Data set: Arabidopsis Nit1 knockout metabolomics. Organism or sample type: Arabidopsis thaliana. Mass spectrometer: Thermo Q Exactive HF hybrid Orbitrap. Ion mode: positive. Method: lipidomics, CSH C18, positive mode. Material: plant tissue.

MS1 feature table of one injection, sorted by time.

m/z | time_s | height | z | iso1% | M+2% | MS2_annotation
149.024 | 677 | 3.9e7 | - | - | - | C8H5O3+
367.336 | 678 | 9.7e6 | 1 | 27 | 3 |
149.024 | 681 | 5.1e7 | - | - | - | C8H5O3+
301.141 | 682 | 1.5e7 | 1 | 18 | 2 |
149.024 | 683 | 4.3e7 | - | - | - | C8H5O3+
149.024 | 685 | 4.3e7 | 1 | 9 | - | C8H5O3+
976.886 | 689 | 3.1e7 | 1 | 73 | 28 |
981.841 | 689 | 6.7e6 | - | - | - |
149.024 | 692 | 4.6e7 | - | - | - | C8H5O3+
149.024 | 695 | 4.2e7 | - | - | - | C8H5O3+
729.653 | 699 | 2.4e7 | 1 | 50 | 16 |
369.325 | 699 | 9.2e6 | 1 | 31 | - |
369.380 | 699 | 6.8e6 | - | - | - |
724.698 | 700 | 3.7e8 | 1 | 55 | 15 | CE 22:1, C49H86O2 [M+NH4]+
371.358 | 700 | 4.8e7 | - | - | - |
1076.016 | 700 | 1.1e7 | 1 | 93 | 36 |
369.331 | 700 | 8.7e6 | 1 | 40 | - |
161.133 | 700 | 6.7e6 | 1 | 14 | - | C12H17+
243.211 | 700 | 6.4e6 | 1 | 22 | - | C18H27+
369.352 | 701 | 1.1e9 | 1 | 29 | - | C27H45+
978.902 | 706 | 2.8e7 | 1 | 76 | 29 |
149.024 | 708 | 4.9e7 | 1 | 8 | - | C8H5O3+
914.870 | 708 | 6.4e6 | 1 | 76 | 24 |
301.141 | 711 | 1.0e7 | - | - | - |
149.024 | 712 | 5.3e7 | - | - | - | C8H5O3+
1044.949 | 714 | 1.2e7 | 1 | 86 | 34 |
149.024 | 716 | 5.3e7 | - | - | - | C8H5O3+
954.902 | 718 | 1.6e7 | 1 | 74 | 28 |
916.886 | 719 | 6.2e6 | 1 | 70 | 24 |
1046.965 | 722 | 1.4e7 | 1 | 83 | 35 |
149.024 | 724 | 5.6e7 | - | - | - | C8H5O3+
942.902 | 726 | 1.1e7 | 1 | 76 | 25 |
1022.965 | 727 | 9.3e6 | 1 | 80 | 30 |
970.933 | 730 | 7.6e6 | 1 | 77 | 30 |
998.964 | 734 | 6.2e6 | 1 | 68 | 28 |
150.027 | 737 | 5.2e6 | - | - | - |
150.027 | 739 | 5.6e6 | - | - | - |
149.024 | 741 | 6.3e7 | 1 | 9 | - | C8H5O3+
369.352 | 742 | 1.1e8 | 1 | 31 | 4 | C27H45+
1045.006 | 742 | 3.2e7 | 1 | 74 | 28 |
1027.980 | 742 | 6.5e6 | 1 | 86 | 30 |
158.027 | 744 | 1.5e7 | - | - | - |
279.159 | 747 | 1.2e8 | 1 | 17 | - |
149.024 | 747 | 7.1e7 | - | - | - | C8H5O3+
205.086 | 747 | 2.0e7 | 1 | 13 | - | C12H13O3+
391.285 | 747 | 1.9e7 | - | - | - |
366.264 | 747 | 1.0e7 | 1 | 23 | - | C21H36NO4+
149.024 | 750 | 6.9e7 | - | - | - | C8H5O3+
149.024 | 752 | 7.1e7 | - | - | - | C8H5O3+
149.024 | 755 | 7.6e7 | 1 | 9 | - | C8H5O3+
392.288 | 757 | 5.3e6 | 1 | 17 | - |
149.024 | 759 | 6.6e7 | - | - | - | C8H5O3+
130.159 | 761 | 5.2e7 | 1 | 0 | - | C8H20N+
301.141 | 762 | 1.6e7 | 1 | 17 | 2 |
228.105 | 762 | 6.9e6 | - | - | - | C11H18NO2S+
226.952 | 762 | 7.0e6 | 1 | 4 | - |
186.058 | 763 | 4.2e7 | 1 | 6 | 3 |
